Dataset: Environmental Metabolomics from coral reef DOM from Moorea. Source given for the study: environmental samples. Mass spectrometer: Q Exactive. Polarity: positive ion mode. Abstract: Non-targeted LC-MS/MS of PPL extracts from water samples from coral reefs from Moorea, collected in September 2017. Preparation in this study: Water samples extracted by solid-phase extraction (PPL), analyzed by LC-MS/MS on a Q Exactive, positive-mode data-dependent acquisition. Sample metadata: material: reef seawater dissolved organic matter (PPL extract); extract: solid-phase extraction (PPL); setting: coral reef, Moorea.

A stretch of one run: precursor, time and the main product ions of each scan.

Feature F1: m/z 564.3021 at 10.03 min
(201.1124,100) / (111.0442,25) / (387.2022,22) / (143.0705,8) / (129.0548,8) / (115.0756,7) / (169.0863,6) / (161.0815,5)
(83.0494,4) / (97.0649,3)

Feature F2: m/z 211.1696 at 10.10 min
(211.1695,100) / (95.0856,72) / (109.1013,66) / (127.0755,49) / (123.0806,38) / (165.1640,35) / (123.1169,29) / (81.0701,28)
(109.0650,24) / (83.0857,24)

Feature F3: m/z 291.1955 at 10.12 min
(249.1852,100) / (291.1966,35) / (233.1538,4)

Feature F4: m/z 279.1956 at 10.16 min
(279.1965,100) / (149.0235,47) / (247.1695,35) / (163.1119,29) / (219.1747,25) / (145.1013,15) / (229.1590,12) / (191.1067,12)
(201.1639,10) / (261.1852,9)

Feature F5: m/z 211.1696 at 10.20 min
(211.1694,100) / (109.1014,56) / (95.0857,40) / (127.0755,36) / (165.1641,27) / (123.1169,25) / (83.0858,23) / (81.0701,22)
(123.0807,21) / (109.0650,18)

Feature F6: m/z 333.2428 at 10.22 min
(333.2410,100) / (81.0702,82) / (117.0548,65) / (93.0700,55) / (291.0784,50) / (95.0856,49) / (107.0857,45) / (301.2168,43)
(135.0655,41) / (107.0493,40)

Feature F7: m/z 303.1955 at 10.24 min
(303.1969,100) / (137.0599,86) / (97.0649,23) / (161.1327,21) / (285.1850,20) / (135.0806,16) / (81.0701,15) / (173.1327,15)
(95.0856,14) / (93.0700,14)

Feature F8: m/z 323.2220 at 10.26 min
(137.0599,100) / (291.1954,60) / (309.2060,29) / (245.1902,17) / (111.0441,17) / (263.2009,16) / (81.0702,14) / (95.0856,14)
(217.1954,9) / (147.1171,9)

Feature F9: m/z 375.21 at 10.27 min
(375.2143,100) / (81.0702,20) / (95.0857,17) / (119.0856,16) / (131.0856,16) / (93.0700,15) / (107.0857,15) / (145.1014,14)
(91.0543,14) / (105.0699,14)

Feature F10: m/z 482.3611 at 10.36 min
(104.1071,100) / (482.3611,17) / (184.0736,15) / (86.0967,11) / (125.0000,7)

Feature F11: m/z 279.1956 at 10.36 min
(247.1697,100) / (201.1641,21) / (145.1015,20) / (159.1172,18) / (191.1070,13) / (251.1434,9) / (219.1751,9) / (205.1225,8)
(279.1984,7) / (191.0892,6)

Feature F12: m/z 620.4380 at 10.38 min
(89.0599,100) / (133.0862,79) / (277.2163,51) / (233.1904,32) / (121.0650,31) / (177.1126,24) / (165.0914,21) / (87.0442,19)
(603.4116,19) / (147.0807,16)

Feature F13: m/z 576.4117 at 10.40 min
(89.0599,100) / (133.0862,84) / (277.2164,51) / (121.0649,32) / (480.9593,32) / (233.1905,29) / (165.0912,28) / (559.3837,27)
(270.3156,25) / (177.1126,22)

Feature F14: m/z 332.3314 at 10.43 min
(332.3312,100) / (91.0543,43) / (240.2688,27)

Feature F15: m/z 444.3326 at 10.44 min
(315.1804,100) / (121.0649,77) / (89.0599,68) / (133.0861,53) / (165.0914,50) / (81.0702,29) / (93.0701,29) / (427.3068,29)
(107.0857,24) / (95.0857,24)

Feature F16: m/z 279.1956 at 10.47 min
(247.1696,100) / (149.0236,54) / (279.1963,54) / (95.0856,52) / (219.1749,48) / (81.0701,47) / (107.0856,38) / (159.1169,34)
(145.1013,33) / (109.1014,31)

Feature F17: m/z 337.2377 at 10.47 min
(137.0599,100) / (305.2111,76) / (111.0442,14) / (277.2163,13) / (259.2058,13) / (323.2220,12) / (81.0702,9) / (95.0857,9)
(231.2110,7) / (161.0963,7)

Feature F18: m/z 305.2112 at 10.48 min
(137.0599,100) / (81.0701,13) / (111.0441,12) / (95.0856,11) / (259.2058,7) / (147.1170,6) / (109.0649,6) / (175.1120,6)
(161.0962,6) / (109.1013,6)

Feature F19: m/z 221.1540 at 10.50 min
(221.1538,100) / (193.1588,34) / (165.0911,30) / (153.0912,26) / (107.0856,13) / (203.1432,13) / (119.0856,12) / (147.1169,11)
(147.0804,10) / (161.1325,10)

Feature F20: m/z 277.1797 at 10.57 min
(137.0598,100) / (111.0441,14) / (277.1799,14) / (81.0701,13) / (231.1745,8) / (161.0962,7) / (147.1169,7) / (203.1796,6)
(95.0856,6) / (109.0649,6)

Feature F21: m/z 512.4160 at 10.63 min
(89.0599,100) / (133.0860,67) / (85.1014,29) / (177.1124,21) / (327.2014,19) / (495.3895,19) / (111.1169,7) / (99.1170,6)
(447.3465,6) / (117.0911,5)

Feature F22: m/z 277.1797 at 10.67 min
(137.0598,100) / (111.0442,13) / (81.0701,12) / (277.1801,10) / (231.1746,9) / (203.1797,6) / (147.1169,6) / (109.0649,6)
(161.0962,6) / (175.1119,5)

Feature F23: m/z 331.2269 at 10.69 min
(299.2003,100) / (331.2304,18) / (215.1432,15) / (281.1897,14) / (95.0855,10) / (105.0699,9) / (155.0856,8) / (173.0962,8)
(169.1012,7) / (147.0804,7)

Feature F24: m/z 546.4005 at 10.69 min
(89.0598,100) / (133.0860,70) / (291.2318,40) / (121.0649,37) / (247.2058,27) / (165.0912,25) / (529.3740,23) / (85.1013,21)
(177.1124,21) / (403.2326,21)

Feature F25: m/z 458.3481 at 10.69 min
(315.1803,100) / (89.0598,80) / (121.0649,77) / (133.0860,64) / (165.0912,53) / (209.1174,24) / (85.1013,23) / (441.3215,22)
(291.2316,21) / (247.2057,19)

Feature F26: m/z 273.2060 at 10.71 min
(111.0440,100) / (143.0702,93) / (161.0808,69) / (115.0753,63) / (129.0545,31) / (101.0597,13) / (83.0492,11) / (97.0648,10)
(147.0650,4)

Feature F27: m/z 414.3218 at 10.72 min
(271.1539,100) / (121.0648,72) / (89.0598,54) / (165.0911,49) / (133.0859,27) / (99.0441,26) / (85.1013,24) / (209.1173,13)
(93.0699,9) / (397.2951,9)

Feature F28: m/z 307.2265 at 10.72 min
(247.2058,100) / (275.2005,93) / (229.1953,23) / (173.1327,20) / (257.2262,18) / (159.1171,16) / (95.0867,11) / (107.0857,11)
(145.1012,10) / (121.1012,10)

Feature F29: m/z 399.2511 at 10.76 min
(399.2511,100) / (95.0857,6) / (199.0730,5) / (81.0701,5) / (93.0700,5) / (133.1014,4) / (107.0857,4) / (109.1013,4)
(121.1012,4) / (105.0699,4)

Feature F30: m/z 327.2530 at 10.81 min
(141.1274,100) / (253.2163,56) / (277.2161,51) / (81.0701,49) / (169.0861,42) / (217.1954,41) / (119.0856,33) / (95.0856,31)
(123.1169,28) / (309.2425,28)

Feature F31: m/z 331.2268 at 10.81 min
(299.2002,100) / (215.1434,43) / (281.1901,32) / (81.0701,30) / (159.0805,28) / (95.0856,26) / (105.0700,26) / (119.0856,26)
(131.0857,23) / (93.0700,22)

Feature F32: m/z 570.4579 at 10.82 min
(89.0598,100) / (133.0860,70) / (85.1014,27) / (177.1124,24) / (227.2009,15) / (553.4314,14) / (371.2280,9) / (87.0442,7)
(117.0910,7) / (447.3471,5)

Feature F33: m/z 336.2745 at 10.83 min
(117.0547,100) / (151.0967,33) / (179.0916,30) / (89.0598,29) / (85.1014,8) / (220.1416,8) / (87.0442,7) / (107.0703,7)
(133.0861,5) / (119.0704,5)

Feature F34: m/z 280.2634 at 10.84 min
(95.0856,100) / (81.0701,88) / (109.1013,64) / (245.2266,62) / (263.2370,58) / (83.0857,50) / (280.2631,43) / (97.1013,38)
(133.1013,33) / (123.1169,31)

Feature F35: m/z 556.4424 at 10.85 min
(89.0598,100) / (133.0859,54) / (85.1013,18) / (177.1122,18) / (539.4155,8) / (257.2474,8) / (117.0910,6) / (87.0442,5)
(371.2279,5) / (301.2734,4)

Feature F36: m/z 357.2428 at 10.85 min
(325.2158,100) / (357.2384,54) / (95.0856,44) / (93.0700,42) / (81.0701,40) / (105.0700,38) / (131.0856,33) / (119.0855,31)
(159.1171,31) / (145.1013,30)

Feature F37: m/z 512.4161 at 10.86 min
(89.0598,100) / (133.0860,55) / (85.1013,18) / (177.1122,17) / (495.3893,12) / (327.2013,8) / (257.2474,7) / (117.0910,5)
(301.2735,4) / (97.1012,4)

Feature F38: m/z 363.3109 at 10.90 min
(89.0598,100) / (133.0860,36) / (195.1228,18) / (85.1013,17) / (107.0703,6) / (177.1123,6) / (151.0966,5) / (363.3126,5)
(97.1013,2)

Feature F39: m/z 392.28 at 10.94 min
(272.2008,100) / (204.1385,68) / (360.2540,48) / (318.2064,26) / (139.1118,21) / (174.0914,21) / (148.0757,18) / (137.0598,13)
(81.0701,12) / (121.1013,12)

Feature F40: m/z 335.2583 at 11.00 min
(303.2318,100) / (275.2371,18) / (107.0857,13) / (191.1433,8) / (95.0856,7) / (119.0857,7) / (285.2215,7) / (109.1014,5)
(81.0701,5) / (149.0962,5)

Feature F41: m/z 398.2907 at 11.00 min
(117.0547,100) / (255.1229,35) / (85.1014,14) / (177.0912,10) / (149.0964,10) / (121.0649,6) / (133.0650,5) / (179.0916,5)
(135.0806,3) / (165.0912,3)

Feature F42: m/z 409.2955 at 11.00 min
(377.2689,100) / (345.2430,100) / (359.2952,90) / (275.2007,72) / (349.2744,40) / (179.1433,39) / (327.2322,33) / (123.0806,29)
(331.2993,24) / (307.2264,21)

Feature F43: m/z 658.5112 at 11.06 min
(89.0599,100) / (133.0862,56) / (227.2012,27) / (85.1014,17) / (177.1126,16) / (87.0443,8) / (117.0909,8) / (641.4831,5)
(81.0702,3) / (221.1379,2)

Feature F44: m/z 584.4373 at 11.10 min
(117.0548,100) / (89.0599,23) / (161.0812,12) / (85.1015,10) / (584.4391,8) / (133.0860,6) / (117.0913,4) / (257.2484,4)
(177.1125,3) / (97.1015,2)

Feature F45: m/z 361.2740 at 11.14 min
(329.2477,100) / (133.1013,39) / (311.2368,19) / (91.0543,14) / (119.0856,11) / (107.0856,10) / (361.2743,9) / (159.1171,9)
(135.0806,9) / (149.0962,9)

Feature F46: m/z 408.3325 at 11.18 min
(117.0548,100) / (223.1181,16) / (89.0599,14) / (85.1014,7) / (163.0967,6) / (257.2480,4) / (87.0442,4) / (161.0812,3)
(103.0756,3) / (147.1018,3)

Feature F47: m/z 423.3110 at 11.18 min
(177.1276,100) / (391.2850,53) / (135.0806,52) / (207.1383,40) / (133.1013,24) / (151.1119,19) / (109.0650,12) / (305.2113,9)
(81.0702,8) / (109.1012,8)

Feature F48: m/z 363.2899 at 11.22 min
(331.2634,100) / (303.2684,15) / (363.2936,14) / (179.1436,6) / (191.1432,5) / (133.1015,4) / (119.0858,3) / (175.1481,3)
(95.0858,3) / (135.1171,3)

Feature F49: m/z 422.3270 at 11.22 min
(117.0548,100) / (130.0864,23) / (223.1181,20) / (87.0443,18) / (85.1015,16) / (422.3255,15) / (89.0598,12) / (109.1014,10)
(95.0856,10) / (293.2481,10)

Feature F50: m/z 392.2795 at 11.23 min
(374.2702,100) / (190.1230,84) / (269.2480,69) / (136.0758,64) / (87.0444,43) / (360.2647,42) / (329.2495,41) / (134.0607,31)
(81.0702,28) / (178.1232,17)

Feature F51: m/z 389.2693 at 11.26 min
(389.2687,100) / (151.1119,33) / (357.2429,25) / (81.0701,17) / (147.1171,16) / (187.1120,14) / (325.2169,13) / (145.1012,12)
(119.0859,12) / (97.0649,12)

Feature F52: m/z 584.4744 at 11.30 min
(89.0599,100) / (133.0862,59) / (177.1125,17) / (85.1014,16) / (567.4481,9) / (285.2794,7) / (117.0913,6) / (371.2283,6)
(97.1013,5) / (87.0442,4)

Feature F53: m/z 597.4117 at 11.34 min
(580.3853,100) / (316.1759,45) / (265.2164,33) / (334.2744,27) / (155.1432,22) / (155.1069,22) / (137.1327,21) / (95.0856,16)
(247.2057,15) / (81.0701,14)

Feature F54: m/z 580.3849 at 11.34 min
(316.1761,100) / (580.3858,73) / (155.1069,55) / (265.2163,54) / (334.2743,52) / (95.0856,44) / (137.1327,43) / (81.0701,40)
(155.1432,40) / (247.2061,39)

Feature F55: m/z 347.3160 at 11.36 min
(89.0599,100) / (151.0967,34) / (133.0861,19) / (85.1014,18) / (107.0705,5) / (97.1014,3) / (83.0857,2)

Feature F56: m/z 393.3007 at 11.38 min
(87.0806,100) / (151.1120,60) / (133.1013,60) / (361.2743,41) / (307.2268,23) / (215.1647,22) / (123.0806,20) / (91.0544,20)
(183.1382,17) / (81.0701,16)

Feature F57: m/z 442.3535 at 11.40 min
(361.2744,100) / (393.3003,11) / (177.1277,11) / (135.0806,5) / (101.0963,4) / (209.1539,3) / (165.1276,3) / (147.1170,3)
(329.2480,3) / (107.0856,3)

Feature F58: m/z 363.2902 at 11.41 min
(331.2634,100) / (303.2682,27) / (191.1431,9) / (133.1014,8) / (119.0857,7) / (175.1486,6) / (179.1437,6) / (135.1168,6)
(107.0856,6) / (135.0806,5)

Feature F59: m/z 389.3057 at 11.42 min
(357.2794,100) / (339.2687,18) / (95.0856,13) / (191.1431,11) / (107.0856,11) / (173.1327,10) / (165.1276,10) / (161.1326,9)
(121.1013,8) / (81.0701,8)

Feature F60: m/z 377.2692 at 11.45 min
(345.2429,100) / (191.1068,96) / (261.1850,67) / (135.1169,61) / (231.1592,56) / (153.1275,40) / (377.2687,27) / (203.1433,20)
(93.0700,16) / (107.0856,16)

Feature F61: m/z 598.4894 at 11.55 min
(89.0599,100) / (133.0862,59) / (177.1127,21) / (85.1015,18) / (581.4636,10) / (97.1014,7) / (299.2947,7) / (371.2287,7)
(117.0912,7) / (87.0442,5)

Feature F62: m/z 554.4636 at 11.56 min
(89.0599,100) / (133.0861,59) / (177.1124,18) / (85.1014,18) / (537.4362,14) / (327.2015,10) / (97.1014,6) / (117.0911,6)
(299.2947,5) / (83.0857,5)

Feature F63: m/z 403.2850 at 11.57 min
(287.2007,100) / (191.1070,46) / (189.1274,43) / (85.0650,39) / (207.1382,37) / (161.1327,30) / (171.1168,26) / (403.2814,23)
(109.0651,23) / (371.2577,22)

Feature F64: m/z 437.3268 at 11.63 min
(289.2162,100) / (373.2742,40) / (259.1906,38) / (405.3018,27) / (191.1067,21) / (163.1482,20) / (95.0855,17) / (85.0651,14)
(203.1432,13) / (81.0702,12)

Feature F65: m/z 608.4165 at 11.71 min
(316.1758,100) / (95.0856,75) / (608.4153,70) / (109.1015,60) / (155.1069,51) / (293.2477,51) / (362.3057,49) / (81.0702,44)
(83.0858,35) / (121.1013,34)

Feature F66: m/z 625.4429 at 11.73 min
(608.4164,100) / (316.1757,46) / (293.2476,30) / (109.1014,23) / (362.3061,23) / (155.1069,23) / (95.0856,22) / (275.2372,15)
(183.1746,14) / (165.1643,12)

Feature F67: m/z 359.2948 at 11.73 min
(359.2951,100) / (331.2998,36) / (191.1434,13) / (119.0858,12) / (133.1014,12) / (95.0857,11) / (175.1486,11) / (107.0858,11)
(121.1013,10) / (81.0701,9)

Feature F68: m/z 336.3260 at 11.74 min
(95.0856,100) / (319.2999,91) / (81.0702,86) / (109.1013,67) / (83.0858,52) / (301.2889,47) / (97.1014,44) / (336.3263,37)
(121.1011,33) / (123.1171,29)

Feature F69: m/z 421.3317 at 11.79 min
(389.3057,100) / (87.0806,100) / (179.1434,33) / (157.0864,32) / (161.1329,30) / (335.2579,25) / (95.0856,24) / (177.1279,24)
(81.0702,23) / (243.1958,20)

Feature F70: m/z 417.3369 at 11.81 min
(385.3110,100) / (367.3004,22) / (95.0856,16) / (107.0858,15) / (121.1014,15) / (417.3399,14) / (93.0699,11) / (191.1430,11)
(83.0856,11) / (81.0703,10)

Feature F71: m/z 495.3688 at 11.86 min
(363.2901,100) / (303.2681,69) / (399.3262,41) / (445.3304,36) / (477.3585,34) / (361.2743,33) / (95.0857,32) / (385.3121,30)
(427.3219,26) / (81.0702,25)

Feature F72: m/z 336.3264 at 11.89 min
(95.0856,100) / (81.0701,80) / (319.2999,78) / (109.1014,64) / (83.0858,57) / (97.1013,52) / (301.2888,49) / (336.3260,36)
(123.1170,35) / (121.1014,31)

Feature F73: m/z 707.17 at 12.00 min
(707.1693,100) / (91.0575,30) / (93.0542,9) / (359.0717,9) / (302.0596,9) / (363.0208,7) / (300.0594,7) / (127.9130,7)
(364.0334,7) / (332.6991,6)

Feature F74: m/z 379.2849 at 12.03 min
(379.2846,100) / (347.2589,21) / (329.2478,6) / (361.2742,4) / (121.1016,2) / (81.0701,2) / (95.0860,2) / (83.0859,2)
(109.1012,2) / (107.0858,1)

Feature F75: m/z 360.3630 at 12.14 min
(360.3631,100) / (91.0544,34) / (268.3001,22) / (342.3167,1)

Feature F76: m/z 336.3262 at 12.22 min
(95.0856,100) / (81.0701,79) / (319.3004,66) / (109.1014,61) / (83.0858,54) / (97.1012,49) / (301.2895,42) / (90.9769,40)
(121.1013,31) / (158.9645,30)

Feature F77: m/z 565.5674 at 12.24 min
(282.2793,100) / (310.3104,98) / (281.2952,30) / (309.3262,29) / (299.3058,19) / (327.3373,18) / (565.5684,12)

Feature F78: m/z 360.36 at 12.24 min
(360.3630,100) / (91.0544,32) / (268.3002,18)

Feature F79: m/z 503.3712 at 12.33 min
(503.3720,100) / (185.1538,22) / (186.1571,11) / (471.3463,2) / (429.3338,1) / (95.0854,1)

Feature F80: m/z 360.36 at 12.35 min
(360.3629,100) / (91.0544,32) / (268.2999,20) / (119.0857,1)

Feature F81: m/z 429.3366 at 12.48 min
(399.3257,100) / (219.1748,98) / (429.3364,62) / (393.3156,59) / (95.0857,52) / (109.1014,50) / (411.3256,46) / (203.1798,39)
(149.1330,38) / (107.0855,34)

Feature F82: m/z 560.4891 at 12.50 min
(111.1170,100) / (297.2788,84) / (265.2524,40) / (247.2421,36) / (129.1274,27) / (199.1698,21) / (141.1273,14) / (135.1169,12)
(109.1012,12) / (95.0856,11)

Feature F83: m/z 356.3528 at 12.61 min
(86.0966,100) / (132.1019,11) / (100.1123,2)

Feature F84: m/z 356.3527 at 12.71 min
(86.0967,100) / (132.1021,12)

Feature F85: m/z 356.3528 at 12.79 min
(86.0966,100) / (132.1021,12) / (118.0866,2)

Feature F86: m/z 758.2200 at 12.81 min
(299.0618,100) / (91.0576,39) / (359.0293,37) / (167.0558,32) / (239.0953,25) / (415.0367,18) / (344.9772,17) / (225.0433,16)
(149.0449,13) / (355.0695,13)

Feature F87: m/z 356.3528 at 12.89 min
(86.0966,100) / (132.1022,11)

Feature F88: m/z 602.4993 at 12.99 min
(285.2059,100) / (602.4985,91) / (173.0812,54) / (155.0704,47) / (111.0441,11) / (129.0547,4) / (83.0491,4) / (102.0914,2)
(101.0596,2) / (171.1382,2)

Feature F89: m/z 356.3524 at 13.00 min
(86.0965,100) / (132.1020,13) / (118.0867,3)

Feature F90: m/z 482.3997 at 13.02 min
(482.3980,100) / (81.0701,57) / (95.0856,26) / (93.0699,18) / (107.0857,17) / (138.0916,16) / (227.2011,16) / (121.1014,15)
(109.1013,14) / (149.1327,13)

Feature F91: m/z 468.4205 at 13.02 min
(468.4217,100) / (81.0701,85) / (95.0855,52) / (84.0810,44) / (152.1435,35) / (109.1014,33) / (410.3777,31) / (107.0856,25)
(121.1014,23) / (220.2067,19)

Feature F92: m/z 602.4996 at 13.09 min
(285.2060,100) / (602.4991,85) / (173.0811,58) / (155.0704,46) / (111.0441,13) / (90.9770,13) / (89.0597,9) / (129.0547,7)
(133.0858,4) / (83.0492,2)

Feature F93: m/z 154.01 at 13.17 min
(112.9668,100) / (84.9600,79) / (101.0112,60) / (90.0009,51) / (130.9776,47) / (89.0021,36) / (99.0062,24) / (130.9891,24)
(102.9701,19) / (113.0166,18)

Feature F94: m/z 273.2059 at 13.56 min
(161.0810,100) / (111.0442,77) / (143.0704,66) / (115.0754,55) / (129.0547,38) / (83.0494,13) / (101.0598,11) / (147.0651,8)
(97.0649,8) / (208.9553,3)

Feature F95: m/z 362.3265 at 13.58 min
(362.3266,100) / (120.1020,29) / (102.0914,17) / (88.0758,6) / (75.0442,5) / (132.1021,2) / (129.0186,2) / (318.3014,2)
(99.9153,1) / (302.1825,1)

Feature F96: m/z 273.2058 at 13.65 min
(161.0810,100) / (111.0441,72) / (143.0704,63) / (115.0754,55) / (129.0547,42) / (101.0599,10) / (83.0493,10) / (97.0650,8)
(147.0654,7)

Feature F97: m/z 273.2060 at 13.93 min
(161.0810,100) / (111.0441,75) / (143.0704,64) / (115.0754,58) / (129.0547,39) / (101.0599,11) / (83.0494,11) / (97.0647,8)
(147.0651,8)
